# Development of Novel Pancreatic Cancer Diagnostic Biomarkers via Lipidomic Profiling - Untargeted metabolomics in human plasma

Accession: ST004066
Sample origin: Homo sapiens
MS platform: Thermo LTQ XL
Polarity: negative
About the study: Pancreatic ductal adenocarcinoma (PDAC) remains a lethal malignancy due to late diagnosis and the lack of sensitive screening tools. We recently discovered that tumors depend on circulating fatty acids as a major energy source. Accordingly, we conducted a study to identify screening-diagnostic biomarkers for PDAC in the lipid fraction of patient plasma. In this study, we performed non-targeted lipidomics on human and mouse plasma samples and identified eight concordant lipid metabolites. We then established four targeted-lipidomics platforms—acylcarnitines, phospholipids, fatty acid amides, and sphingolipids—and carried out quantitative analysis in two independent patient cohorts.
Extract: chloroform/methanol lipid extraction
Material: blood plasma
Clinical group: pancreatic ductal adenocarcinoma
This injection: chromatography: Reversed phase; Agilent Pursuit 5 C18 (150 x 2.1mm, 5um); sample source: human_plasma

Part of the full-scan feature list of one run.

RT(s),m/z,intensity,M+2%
678,327.289,2.1e4,-
681,187.097,3.1e4,-
684,201.149,5.0e4,-
691,187.133,5.3e4,-
691,201.145,4.5e4,-
691,159.102,2.8e4,-
692,229.180,5.4e4,-
692,243.191,4.4e4,-
692,215.160,4.0e4,-
692,187.103,3.6e4,-
692,201.113,2.2e4,-
702,187.130,4.4e4,-
710,187.124,4.1e4,-
710,158.978,3.0e4,-
710,159.064,2.5e4,-
710,671.591,2.2e4,-
714,670.589,4.2e4,-
716,159.014,3.2e4,-
721,243.196,4.0e4,-
721,119.947,2.4e4,-
724,238.931,2.9e4,-
727,129.976,7.1e4,-
727,215.165,3.7e4,-
727,187.107,2.9e4,-
727,212.978,2.6e4,-
727,157.011,2.2e4,-
730,187.133,4.7e4,-
734,104.954,2.5e4,-
734,139.007,3.1e4,-
738,158.978,3.0e4,-
744,187.133,5.5e4,-
744,158.978,2.7e4,-
744,201.113,2.3e4,-
749,293.175,2.7e4,-
749,341.305,2.3e4,-
749,212.978,2.2e4,-
756,229.180,6.0e4,-
756,201.149,5.3e4,-
756,271.227,3.9e4,-
756,313.274,3.1e4,-
756,327.289,2.5e4,-
757,187.130,5.9e4,-
757,285.243,4.0e4,-
758,299.258,3.3e4,-
759,243.191,4.9e4,-
759,257.211,4.6e4,-
761,187.097,3.9e4,-
761,243.159,3.0e4,-
765,158.978,3.2e4,-
778,212.979,2.8e4,-
781,684.603,1.7e5,26
781,694.632,7.2e4,-
781,711.622,5.1e4,-
781,170.944,2.7e4,-
784,316.947,2.5e4,-
797,187.133,4.9e4,-
797,187.108,2.5e4,-
797,313.274,2.1e4,-
798,146.966,2.6e4,-
805,158.978,3.1e4,-
805,159.062,2.4e4,-
813,313.274,2.4e4,-
813,170.944,2.2e4,-
820,226.965,2.3e4,-
834,158.978,3.4e4,-
840,187.108,2.1e4,-
843,187.133,5.1e4,-
843,159.063,2.8e4,-
843,146.966,2.3e4,-
857,212.979,2.6e4,-
860,159.064,2.6e4,-
860,215.165,3.8e4,-
869,299.258,2.9e4,-
875,158.978,3.5e4,-
875,159.062,2.7e4,-
875,313.274,2.4e4,-
886,159.014,3.4e4,-
895,212.979,2.5e4,-
899,159.012,3.9e4,-
900,138.019,2.9e4,-
935,226.965,2.8e4,-
935,316.947,2.3e4,-
936,248.960,7.4e4,-
947,159.012,4.0e4,-
947,316.946,2.2e4,-
957,212.979,2.6e4,-
970,187.134,5.1e4,-
970,243.196,4.4e4,-
970,159.012,4.0e4,-
970,299.258,3.0e4,-
970,212.979,2.4e4,-
1001,313.274,2.6e4,-
1002,212.979,2.6e4,-
1006,159.063,2.5e4,-
1021,139.007,4.3e4,-
1021,61.988,2.5e4,-
1030,146.966,1.7e5,-
1030,119.947,7.9e4,-
1030,94.925,3.5e4,-
1032,121.944,2.7e4,-
1033,187.133,3.4e4,-
1033,92.928,3.2e4,-
1044,170.944,9.7e4,-
1044,306.918,9.3e4,-
1046,248.960,2.7e5,-
1046,238.931,1.5e5,-
1046,316.947,1.2e5,-
1046,104.954,8.5e4,-
1048,294.952,1.6e5,-
1049,226.965,3.5e5,-
1049,310.930,1.5e5,-
1051,158.978,5.5e5,-
1051,288.935,2.1e5,-
1051,148.949,2.0e5,-
1051,216.936,1.5e5,-
1051,272.958,1.1e5,-
1051,160.976,8.9e4,-
1051,150.946,8.3e4,-
1052,304.913,1.3e5,-
1052,278.907,1.1e5,-
1052,262.929,1.0e5,-
1053,191.946,9.7e4,-
1055,166.924,1.1e5,-
1056,300.901,5.9e4,-
1056,154.898,7.3e4,-
1064,94.925,9.1e4,-
1064,146.966,1.9e5,-
1064,92.928,7.9e4,-
1080,91.004,9.5e5,-
1080,343.993,2.3e5,-
1080,119.947,1.8e5,-
1088,91.004,1.1e6,-
1090,310.930,7.4e4,-
1104,91.004,5.7e5,-
1109,166.924,6.3e4,-
1124,91.004,1.1e6,-
1124,89.024,8.6e4,-
1134,187.133,5.2e4,-
1137,91.004,1.1e6,-
1154,187.133,5.5e4,-
1160,91.004,1.1e6,-
1163,187.133,5.4e4,-
1174,187.133,5.1e4,-
1178,91.004,8.2e5,-
1182,91.004,1.1e6,-
1185,187.133,5.8e4,-
1189,91.004,4.6e5,-
1192,145.087,5.2e4,-
1197,91.004,1.3e6,-
